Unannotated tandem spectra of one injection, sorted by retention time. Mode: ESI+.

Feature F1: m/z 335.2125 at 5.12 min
Intense, above 40% of base peak: [127.0776 / 149.0579 / 320.1258 / 333.2018]
Moderate, 10-40%: [114.0952 / 127.1022 / 137.0646 / 162.0326 / 177.1293 / 195.0993 / 199.1316 / 201.1618 / 207.1365 / 211.0680 / 211.0998 / 225.1281 / 225.1527 / 233.1206 / 243.0986 / 247.1308 / 258.1393 / 259.0771 / 261.1379 / 262.0844 / 272.9734 / 294.8486 / 318.0637 / 333.1650]

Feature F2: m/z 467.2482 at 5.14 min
Intense, above 40% of base peak: [100.1083 / 274.1816 / 440.2597 / 465.2373]
Moderate, 10-40%: [111.0396 / 127.1090 / 136.0761 / 151.1134 / 163.1061 / 223.0603 / 253.1431 / 282.1316 / 284.1477 / 291.1182 / 317.2372 / 345.1654 / 364.2172 / 382.1681 / 405.2851 / 433.2633 / 444.0096 / 446.3276 / 450.2130 / 451.2888 / 464.7248 / 465.1325 / 465.2668 / 465.2850]

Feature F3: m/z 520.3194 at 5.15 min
Intense, above 40% of base peak: [159.0875 / 165.1000 / 179.0950 / 182.1094 / 217.0316 / 217.1899 / 226.2195 / 237.9223 / 271.1449 / 278.7021 / 298.0838 / 304.0861 / 306.1582 / 335.1850 / 423.3325 / 436.2889 / 457.8383 / 465.2013 / 465.3172 / 467.3244 / 475.3139 / 483.3000 / 487.3087 / 489.4860 / 501.2995 / 505.3550 / 517.2931 / 518.2733]

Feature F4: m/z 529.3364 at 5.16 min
Intense, above 40% of base peak: [111.0502 / 143.1020 / 155.1081 / 159.1071 / 183.1073 / 227.1275 / 263.1263 / 265.1480 / 268.1120 / 275.2076 / 283.1589 / 333.1620 / 334.2195 / 350.6972 / 364.2097 / 371.1671 / 389.1176 / 391.2092 / 395.9158 / 422.1948 / 431.4963 / 460.0940 / 462.2568 / 494.3418 / 513.2950 / 518.9941 / 527.2730 / 527.3312]

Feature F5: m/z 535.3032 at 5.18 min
Intense, above 40% of base peak: [221.1176 / 256.1797 / 349.2070 / 377.1965 / 458.3199 / 480.1821 / 492.0965 / 532.2863 / 533.3097 / 533.3839]
Moderate, 10-40%: [104.1085 / 137.8815 / 151.0744 / 167.1060 / 195.1106 / 225.1163 / 265.1428 / 271.1155 / 281.9814 / 291.2067 / 292.1278 / 307.1761 / 308.1361 / 333.1616 / 464.2018 / 465.2401 / 516.7657 / 517.2980]

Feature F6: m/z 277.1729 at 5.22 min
Intense, above 40% of base peak: [277.1748]
Moderate, 10-40%: [129.0823 / 165.0667 / 199.1429 / 209.1005 / 237.1493 / 275.0887 / 275.1613]
Faint, below 10%: [219.1302 / 221.1175]

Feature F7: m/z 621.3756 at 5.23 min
Intense, above 40% of base peak: [265.1577 / 337.0929 / 619.3604]
Moderate, 10-40%: [109.1019 / 157.0850 / 186.8102 / 217.1459 / 225.1072 / 260.1001 / 307.2247 / 333.1905 / 340.1144 / 340.1438 / 343.2232 / 349.1595 / 349.2004 / 365.1294 / 366.1304 / 369.1987 / 381.1805 / 412.2023 / 473.2645 / 539.1874 / 583.3571 / 601.3020 / 602.3292 / 618.3390 / 618.3751]

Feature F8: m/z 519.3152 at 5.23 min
Intense, above 40% of base peak: [517.2799 / 517.3096]
Moderate, 10-40%: [93.0695 / 222.1220 / 227.1334 / 249.1562 / 251.1234 / 277.1757 / 277.2055 / 291.1420 / 301.1396 / 335.1881 / 344.7441 / 373.2204 / 381.2582 / 386.1942 / 403.2043 / 428.2115 / 453.4326 / 467.1436 / 468.0044 / 471.6715 / 473.2505 / 483.3095 / 499.3071 / 503.3346 / 516.6252 / 517.2321]

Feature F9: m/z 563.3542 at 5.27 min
Intense, above 40% of base peak: [369.1567 / 561.3470 / 563.3489]
Moderate, 10-40%: [127.0731 / 171.0813 / 177.1240 / 214.7651 / 287.1409 / 314.6652 / 317.1628 / 319.1900 / 333.1688 / 335.2100 / 339.1645 / 340.0190 / 355.1167 / 361.1978 / 363.2645 / 405.2652 / 447.2701 / 453.2589 / 461.2389 / 463.2715 / 484.6935 / 548.4984 / 549.2584 / 560.2703 / 561.3051]

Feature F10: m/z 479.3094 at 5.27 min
Intense, above 40% of base peak: [105.0713 / 119.0852 / 127.1180 / 133.1021 / 151.1110 / 174.1408 / 205.1277 / 212.1306 / 213.1406 / 235.1215 / 253.1559 / 255.0564 / 271.1187 / 297.1087 / 310.1552 / 325.1632 / 327.2338 / 345.1729 / 359.2545 / 370.1248 / 375.2737 / 386.2842 / 420.2382 / 461.0594 / 470.2850 / 475.8608 / 476.2907 / 477.2973]

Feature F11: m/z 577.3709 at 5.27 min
Intense, above 40% of base peak: [227.1284 / 337.0988 / 387.2011 / 540.2787 / 557.3038 / 558.3050 / 575.3149]
Moderate, 10-40%: [97.1062 / 100.0466 / 153.8242 / 199.0945 / 207.0649 / 211.1230 / 229.1356 / 240.1564 / 265.1528 / 277.1757 / 307.1655 / 341.1761 / 363.2174 / 381.1767 / 463.2663 / 482.6581 / 503.2990 / 517.2860 / 520.2100 / 539.2924 / 545.2077]

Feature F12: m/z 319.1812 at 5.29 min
Intense, above 40% of base peak: [93.0656 / 121.1049 / 126.1392 / 151.0694 / 159.0719 / 172.1268 / 179.0922 / 187.0741 / 201.1166 / 204.1083 / 209.0630 / 220.1330 / 237.1155 / 245.0731 / 259.1380 / 263.1229 / 264.0795 / 283.1722 / 304.1936 / 311.8715 / 317.2158]
Moderate, 10-40%: [233.1206 / 317.1733]

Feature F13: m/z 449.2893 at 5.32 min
Intense, above 40% of base peak: [163.1163 / 271.1449 / 429.2527 / 439.2457 / 447.2359 / 447.2682]
Moderate, 10-40%: [139.8469 / 159.0820 / 173.1599 / 239.9622 / 245.1667 / 247.0871 / 247.2561 / 249.1563 / 256.1797 / 258.1330 / 279.1508 / 280.1627 / 302.1837 / 305.1735 / 306.1582 / 307.0295 / 317.2160 / 381.7093 / 408.1673 / 429.3120 / 435.2313 / 449.2871]

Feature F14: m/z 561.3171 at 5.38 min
Intense, above 40% of base peak: [355.2066 / 369.2302 / 373.2254 / 387.2380 / 401.2178 / 526.3007 / 543.3147 / 559.3253]
Moderate, 10-40%: [92.8949 / 155.0759 / 157.0876 / 190.1192 / 213.1126 / 227.1288 / 231.1184 / 245.1426 / 251.1491 / 267.1613 / 291.1500 / 337.1124 / 338.1171 / 345.1694 / 356.1850 / 388.2435 / 401.0970 / 416.2656 / 525.3027 / 544.3209]

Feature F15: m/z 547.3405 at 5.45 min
Intense, above 40% of base peak: [175.0719 / 225.1044 / 324.1628 / 348.2380 / 359.2502 / 369.2385 / 370.2345 / 371.2440 / 387.2360 / 390.1865 / 417.1188 / 433.2534 / 445.7479 / 487.3001 / 527.2787 / 529.3445 / 545.2602 / 545.3418]
Moderate, 10-40%: [115.9546 / 117.0696 / 189.0012 / 217.1549 / 245.1370 / 295.1292 / 305.2466 / 349.2081 / 409.2539 / 514.3074]

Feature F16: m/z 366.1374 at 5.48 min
Intense, above 40% of base peak: [219.1479 / 224.1378 / 241.1568 / 253.1749 / 263.0941 / 271.1449 / 279.1542 / 322.1947 / 347.2246 / 366.1369]
Moderate, 10-40%: [213.0767 / 214.9168 / 224.9401 / 249.1469 / 286.7304 / 291.1896 / 294.2134 / 301.2122 / 329.8783 / 345.1693 / 347.1801 / 360.9845 / 363.7882]

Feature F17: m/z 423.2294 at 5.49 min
Intense, above 40% of base peak: [143.1068 / 151.0817 / 167.0443 / 185.1382 / 191.1442 / 223.1199 / 259.1702 / 266.1017 / 271.1154 / 289.1812 / 347.1801 / 355.0981 / 365.1410 / 381.1962 / 421.1854 / 421.2400 / 423.2338]
Moderate, 10-40%: [118.0212 / 125.0975 / 149.1285 / 266.9791 / 288.9185 / 313.1525 / 329.2062 / 334.1577 / 388.3093 / 390.2532 / 420.2178]

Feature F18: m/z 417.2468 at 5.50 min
Intense, above 40% of base peak: [229.1491 / 239.1674 / 249.2444 / 277.2193 / 320.1830 / 360.9240 / 394.1279 / 399.2456 / 400.2401 / 411.7057 / 415.2504]
Moderate, 10-40%: [136.0739 / 154.9768 / 171.0736 / 179.1030 / 227.1306 / 229.1079 / 251.1554 / 261.0706 / 305.1596 / 370.1250 / 371.1021 / 373.1793 / 381.2740 / 383.2859 / 397.2557 / 398.2560 / 414.1809]

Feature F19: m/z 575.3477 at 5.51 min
Intense, above 40% of base peak: [171.1085 / 227.1271 / 245.1348 / 337.1031 / 369.2253 / 387.2390 / 415.2314 / 539.3101 / 557.3281 / 573.3002]
Moderate, 10-40%: [167.1472 / 181.1331 / 189.1298 / 213.1116 / 217.0845 / 292.1517 / 338.1158 / 361.2077 / 362.1957 / 377.2313 / 388.2367 / 411.1929 / 416.2400 / 453.1956 / 540.3163 / 555.3499 / 557.7952 / 558.3469]

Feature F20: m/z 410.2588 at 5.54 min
Intense, above 40% of base peak: [107.0864 / 117.0653 / 159.1198 / 165.0848 / 241.1446 / 266.1344 / 267.0508 / 267.1614 / 274.0962 / 278.1808 / 296.1936 / 298.1734 / 305.1250 / 311.2079 / 316.0934 / 333.1254 / 339.2600 / 347.1507 / 359.2472 / 365.2477 / 374.2414 / 380.1750 / 380.2022 / 391.1701 / 402.9009 / 407.2373 / 408.1970 / 408.2417]

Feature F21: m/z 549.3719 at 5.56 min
Intense, above 40% of base peak: [547.3604 / 549.3749]
Moderate, 10-40%: [159.1272 / 167.1112 / 174.1356 / 193.0863 / 193.1334 / 265.1837 / 279.1609 / 281.1831 / 305.2570 / 351.2217 / 369.1645 / 385.2132 / 395.2113 / 408.1674 / 442.3422 / 467.2686 / 475.2576 / 488.2671 / 489.3012 / 496.7877 / 519.7653 / 528.4913 / 529.3638 / 535.7224 / 546.3073 / 546.3414]

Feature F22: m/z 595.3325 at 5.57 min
Intense, above 40% of base peak: [593.3188 / 595.3409]
Moderate, 10-40%: [217.2104 / 227.1333 / 227.1663 / 228.1273 / 237.1707 / 299.0294 / 305.2046 / 307.0956 / 363.2605 / 365.1940 / 371.2590 / 391.2838 / 399.2174 / 409.2223 / 419.1921 / 437.2168 / 440.1594 / 451.2439 / 468.3445 / 487.1634 / 543.2202 / 569.7225 / 575.3734 / 578.1862 / 592.7977 / 593.3745]

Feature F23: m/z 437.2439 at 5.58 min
Intense, above 40% of base peak: [251.1015 / 435.2755]
Moderate, 10-40%: [187.0333 / 191.0312 / 209.1091 / 249.1485 / 259.0995 / 261.1829 / 313.1452 / 366.1493 / 373.2597 / 377.2000 / 378.4186 / 383.1998 / 385.2285 / 400.6942 / 404.2559 / 414.1725 / 417.2038 / 417.3461 / 419.2430 / 422.2233 / 433.2591 / 434.2996 / 435.2332 / 435.3415 / 435.6985 / 437.2393]

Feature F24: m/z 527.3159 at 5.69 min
Intense, above 40% of base peak: [109.9226 / 110.1084 / 112.0066 / 145.0970 / 155.0685 / 184.0566 / 194.1720 / 203.1258 / 261.1092 / 313.2652 / 319.2256 / 335.2575 / 370.2361 / 379.1666 / 385.2129 / 393.2551 / 428.9781 / 433.3423 / 459.3090 / 468.2802 / 471.2784 / 491.2756 / 511.3551 / 517.2410 / 524.2374 / 525.3251 / 525.3438 / 525.4483]

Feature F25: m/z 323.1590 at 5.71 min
Intense, above 40% of base peak: [321.1081 / 321.2019 / 323.1627]
Moderate, 10-40%: [102.9118 / 107.0494 / 108.0525 / 117.0093 / 144.0942 / 151.0741 / 168.1135 / 169.1085 / 175.8892 / 176.0838 / 177.0921 / 185.0934 / 193.0891 / 229.1025 / 237.1677 / 252.9944 / 259.1405 / 260.1291 / 267.2686 / 301.1362 / 303.1711 / 305.1631 / 305.2361 / 320.2933 / 321.1631]

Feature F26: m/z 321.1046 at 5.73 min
Intense, above 40% of base peak: [321.1081]
Moderate, 10-40%: [105.0691 / 125.0597 / 133.0700 / 146.9948 / 147.0841 / 157.0626 / 159.0845 / 176.0827 / 241.1109 / 245.1356 / 305.2431 / 315.7714 / 319.1450 / 319.2328]
Faint, below 10%: [95.0966 / 127.0036 / 132.0525 / 151.0719 / 169.0878 / 173.2044 / 177.0923 / 185.1058 / 205.0764 / 209.1093 / 244.1177 / 281.1264 / 297.2117]

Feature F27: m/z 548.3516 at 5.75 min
Intense, above 40% of base peak: [109.1061 / 135.0750 / 141.0901 / 219.1067 / 223.1229 / 233.1116 / 233.1481 / 245.1263 / 255.0596 / 275.1912 / 295.1941 / 333.2089 / 337.0987 / 359.1792 / 359.2131 / 391.6818 / 393.2946 / 394.2069 / 421.2549 / 449.2256 / 493.3202 / 509.9473 / 509.9877 / 515.2737 / 529.3376 / 533.5502 / 545.3496 / 546.3129]

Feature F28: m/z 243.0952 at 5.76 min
Intense, above 40% of base peak: [243.0975]
Moderate, 10-40%: [104.8715 / 133.0127 / 133.1091 / 155.0586 / 159.9771 / 163.1419 / 175.0456 / 178.9966 / 206.1296 / 213.0943 / 222.1430 / 225.1791 / 227.0587 / 227.1816 / 232.1252 / 239.0844 / 241.1014 / 241.2126]
Faint, below 10%: [132.8750 / 198.1444 / 231.0136]

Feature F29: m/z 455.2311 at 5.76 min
Intense, above 40% of base peak: [455.2359]
Moderate, 10-40%: [107.0865 / 149.0945 / 202.1003 / 223.1349 / 226.9537 / 237.0974 / 237.1526 / 243.1020 / 267.1582 / 271.1713 / 293.2039 / 304.2391 / 315.1670 / 319.1902 / 325.7487 / 333.1800 / 358.2708 / 370.4469 / 386.1241 / 387.1652 / 417.1921 / 434.1550 / 437.2793 / 452.2640 / 453.1576 / 453.2400 / 453.2999]

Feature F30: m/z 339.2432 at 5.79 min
Intense, above 40% of base peak: [337.1063]
Moderate, 10-40%: [135.0473 / 137.9587 / 142.8380 / 151.1087 / 152.8656 / 163.0784 / 167.1035 / 185.1167 / 189.0286 / 200.9306 / 207.0852 / 225.0418 / 235.0760 / 247.0811 / 252.9883 / 265.1515 / 291.0540 / 301.1330 / 320.9101 / 329.6544 / 335.8812 / 336.0307 / 337.1901 / 337.2426]
Faint, below 10%: [270.9748 / 299.1537 / 319.1796]

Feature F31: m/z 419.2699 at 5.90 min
Intense, above 40% of base peak: [419.2744]
Moderate, 10-40%: [140.9956 / 149.0556 / 173.1337 / 270.8239 / 273.2301 / 282.0348 / 299.8046 / 313.1279 / 320.0121 / 321.8340 / 331.7318 / 338.0951 / 351.1783 / 357.2091 / 363.2077 / 364.0579 / 367.2511 / 374.7111 / 381.1924 / 384.1943 / 385.2992 / 400.2444 / 402.8009 / 417.2157 / 417.2641 / 417.3058 / 417.3545]

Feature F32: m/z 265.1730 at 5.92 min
Intense, above 40% of base peak: [102.1178 / 123.0601 / 150.1024 / 219.1766 / 247.1611 / 248.1772 / 249.1439 / 249.1847 / 263.1267 / 263.1685]
Moderate, 10-40%: [247.1311 / 249.7443]

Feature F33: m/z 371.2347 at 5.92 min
Intense, above 40% of base peak: [105.0326 / 123.0468 / 127.1113 / 146.0745 / 171.0997 / 189.1134 / 209.1093 / 211.0971 / 227.1276 / 243.2137 / 259.1831 / 266.0240 / 279.1942 / 279.7266 / 285.8079 / 287.1385 / 306.2490 / 311.1974 / 319.2151 / 335.2212 / 337.2175 / 338.1941 / 341.1470 / 353.2703 / 355.1770 / 355.2145 / 369.2297 / 369.4247]

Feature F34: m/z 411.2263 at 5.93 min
Intense, above 40% of base peak: [177.1109 / 241.2095 / 245.9404 / 255.0693 / 265.1353 / 275.2375 / 284.1011 / 291.0471 / 300.2425 / 307.9860 / 315.1705 / 331.3441 / 345.1547 / 355.1658 / 357.1904 / 378.2294 / 381.2469 / 393.2552 / 409.1239 / 409.1961]
Moderate, 10-40%: [249.1345 / 351.1412 / 380.9866]

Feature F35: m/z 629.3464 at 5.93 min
Intense, above 40% of base peak: [337.1043]
Moderate, 10-40%: [107.0864 / 164.1119 / 195.1412 / 207.1167 / 209.1266 / 253.1445 / 265.1385 / 309.1328 / 319.2271 / 320.1815 / 332.6751 / 335.2285 / 338.1086 / 415.2876 / 439.1583 / 468.1986 / 469.2802 / 469.3319 / 515.3327 / 551.7199 / 574.7748 / 580.2418 / 585.2676 / 593.3752 / 626.2538 / 626.7969 / 627.3635]

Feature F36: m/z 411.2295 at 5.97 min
Intense, above 40% of base peak: [105.0693 / 121.0985 / 143.0092 / 163.1469 / 171.1127 / 204.0773 / 243.2043 / 254.2466 / 265.1352 / 277.1858 / 301.1813 / 302.1907 / 314.1643 / 331.1847 / 340.2285 / 354.6708 / 359.2133 / 371.1712 / 371.9001 / 380.2061 / 391.2527 / 393.2631 / 396.2408 / 402.2180 / 409.1694 / 409.2553 / 409.2822 / 409.3546]

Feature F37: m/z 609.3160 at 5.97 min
Intense, above 40% of base peak: [143.1164 / 187.0743 / 195.1106 / 209.0402 / 223.0575 / 245.0672 / 245.1441 / 258.1779 / 293.2107 / 331.1449 / 337.0951 / 337.1199 / 337.2394 / 373.2101 / 389.2239 / 453.2693 / 493.3071 / 551.3049 / 567.3455 / 606.4448 / 607.3477]
Moderate, 10-40%: [296.1079 / 349.2342 / 396.0943 / 421.2142 / 542.3259 / 563.2332 / 598.3405]

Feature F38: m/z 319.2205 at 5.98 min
Intense, above 40% of base peak: [94.9337 / 115.0732 / 156.1510 / 169.1190 / 199.1627 / 206.1210 / 207.0393 / 239.7342 / 251.1617 / 253.2511 / 263.2298 / 264.2415 / 271.1156 / 279.1876 / 283.7958 / 299.2604 / 304.2008 / 313.8680 / 317.1736 / 317.2055]
Moderate, 10-40%: [155.1503 / 261.1414 / 261.1832]

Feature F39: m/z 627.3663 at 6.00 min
Intense, above 40% of base peak: [625.3257]
Moderate, 10-40%: [171.0995 / 193.1250 / 207.0936 / 227.1343 / 237.1615 / 241.1444 / 277.1988 / 313.1770 / 319.2326 / 337.1049 / 366.1798 / 386.2372 / 415.2166 / 424.1559 / 443.2089 / 462.7447 / 492.5864 / 579.8003 / 585.3248 / 589.3139 / 596.2921 / 597.3326 / 605.9738 / 608.2886 / 617.8491 / 624.3479 / 627.3755]

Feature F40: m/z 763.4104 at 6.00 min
Intense, above 40% of base peak: [146.1081 / 161.1370 / 210.1235 / 227.1544 / 237.8640 / 239.0903 / 245.1480 / 268.1185 / 273.9016 / 285.1484 / 308.0626 / 311.1269 / 396.2563 / 451.2187 / 452.2085 / 465.2484 / 489.0104 / 494.2576 / 511.3397 / 513.2469 / 558.3732 / 561.3024 / 630.8140 / 697.4688 / 699.4623 / 745.4320 / 761.3921 / 761.4304]

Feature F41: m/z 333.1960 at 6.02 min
Intense, above 40% of base peak: [149.0632 / 150.0608 / 153.0526 / 221.0821 / 229.0905 / 232.1796 / 236.0931 / 267.1580 / 273.1446 / 283.1389 / 292.2333 / 311.3377 / 331.2570]
Moderate, 10-40%: [151.1086 / 190.1631 / 217.1519 / 293.1356 / 315.1891 / 330.9963 / 331.1840]

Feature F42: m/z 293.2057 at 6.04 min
Intense, above 40% of base peak: [151.1105 / 291.1971 / 293.2083]
Moderate, 10-40%: [119.0875 / 156.0268 / 156.9555 / 160.1332 / 165.0900 / 165.1309 / 177.1242 / 179.1058 / 179.1325 / 206.0754 / 209.1181 / 223.1289 / 225.0717 / 231.1831 / 246.3058 / 257.2036 / 259.2089 / 265.1224 / 269.0550 / 275.2030 / 276.1927 / 277.1826 / 277.2144 / 281.1833 / 287.2803]

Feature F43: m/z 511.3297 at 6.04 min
Intense, above 40% of base peak: [511.3366]
Moderate, 10-40%: [135.0867 / 138.1014 / 161.1347 / 197.1315 / 212.0699 / 213.1641 / 222.1015 / 237.1404 / 239.1553 / 249.1817 / 269.1660 / 270.3232 / 293.2040 / 294.1625 / 332.7261 / 366.2413 / 371.2442 / 388.2313 / 394.4325 / 401.2488 / 411.7140 / 427.1747 / 432.0220 / 474.2606 / 492.2382 / 495.2987 / 509.3295]

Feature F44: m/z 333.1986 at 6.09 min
Intense, above 40% of base peak: [139.0361 / 151.1160 / 189.1243 / 198.9548 / 236.9716 / 247.1341 / 267.0930 / 268.0991 / 291.1727 / 330.7356 / 331.1701 / 331.2243]
Moderate, 10-40%: [137.0927]

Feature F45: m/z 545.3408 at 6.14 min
Intense, above 40% of base peak: [120.0472 / 183.1180 / 213.1144 / 265.9459 / 317.2053 / 434.2459 / 542.3073 / 543.3667 / 545.3410]
Moderate, 10-40%: [107.0493 / 150.0998 / 165.0182 / 183.1423 / 283.0953 / 303.1774 / 337.2282 / 361.2017 / 389.7343 / 417.2283 / 436.7546 / 480.4655 / 506.5728 / 509.0531 / 513.8288 / 515.3458 / 530.3596 / 534.8013 / 543.3322]

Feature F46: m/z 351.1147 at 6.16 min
Intense, above 40% of base peak: [95.0947 / 123.0424 / 126.0253 / 135.0843 / 148.8224 / 165.0873 / 167.1060 / 180.1033 / 193.1168 / 226.0370 / 233.1755 / 237.1801 / 246.7275 / 269.1071 / 272.8125 / 274.8908 / 287.1654 / 299.1708 / 311.1657 / 319.1830 / 326.1942 / 330.9710 / 335.2867 / 342.1917 / 345.2397 / 349.1915 / 349.2252 / 349.3234]

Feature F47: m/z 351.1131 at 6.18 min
Intense, above 40% of base peak: [85.0254 / 105.0692 / 107.0863 / 113.9613 / 117.9152 / 137.1043 / 167.1085 / 223.0960 / 223.1287 / 230.1430 / 237.0910 / 241.1259 / 250.1437 / 261.1219 / 265.1318 / 267.1384 / 267.1612 / 273.2596 / 278.1906 / 300.9290 / 301.0222 / 305.2290 / 313.2933 / 332.1813 / 341.1430 / 341.2165 / 342.1620 / 349.2332]

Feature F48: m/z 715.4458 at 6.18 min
Intense, above 40% of base peak: [133.0654 / 239.0565 / 289.1756 / 351.1148 / 433.2883 / 525.3249 / 542.3147 / 679.4541 / 713.4066]
Moderate, 10-40%: [109.0998 / 147.0768 / 165.1281 / 189.1214 / 245.0732 / 265.1382 / 390.3081 / 486.3424 / 504.2638 / 543.3271 / 661.4355 / 662.4597 / 663.3924 / 694.3762 / 697.4143 / 699.3624 / 712.3775 / 713.1996 / 713.3006]

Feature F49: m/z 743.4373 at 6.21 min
Intense, above 40% of base peak: [133.1056 / 134.9454 / 137.0926 / 153.0870 / 227.1994 / 228.1244 / 245.1386 / 271.1088 / 305.1351 / 349.1930 / 359.6884 / 398.2200 / 412.4569 / 415.2098 / 415.2349 / 455.2356 / 458.2216 / 486.2853 / 557.3578 / 561.2552 / 569.3207 / 579.3116 / 609.3542 / 611.2670 / 695.2208 / 739.4069 / 740.4326 / 741.4197]

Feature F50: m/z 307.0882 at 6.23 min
Intense, above 40% of base peak: [105.0285 / 163.0745 / 165.0848 / 165.1282 / 188.1048 / 192.0975 / 205.1192 / 233.2302 / 242.1625 / 259.1254 / 285.0714 / 291.1951 / 305.2108]
Moderate, 10-40%: [99.0637 / 101.0266 / 115.0391 / 138.0966 / 149.0969 / 153.0984 / 171.1010 / 175.1088 / 179.1084 / 191.1470 / 193.1224 / 242.1130 / 255.1487 / 294.7669 / 305.2814]

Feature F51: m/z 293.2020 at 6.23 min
Intense, above 40% of base peak: [293.2056]
Moderate, 10-40%: [98.0954 / 127.1091 / 141.0878 / 147.1083 / 151.1111 / 159.2026 / 165.0873 / 172.0669 / 179.0312 / 186.9192 / 210.0948 / 225.1458 / 232.1828 / 233.9207 / 236.2951 / 246.1870 / 275.1682 / 276.1628 / 277.2226 / 278.2107 / 290.9555 / 291.1917 / 291.2237]
Faint, below 10%: [210.1958 / 221.8108]

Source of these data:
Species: Homo sapiens
Instrument: maXis
Preparation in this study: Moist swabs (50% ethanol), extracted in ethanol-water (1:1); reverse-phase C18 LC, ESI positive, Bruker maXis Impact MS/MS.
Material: skin swab
Study: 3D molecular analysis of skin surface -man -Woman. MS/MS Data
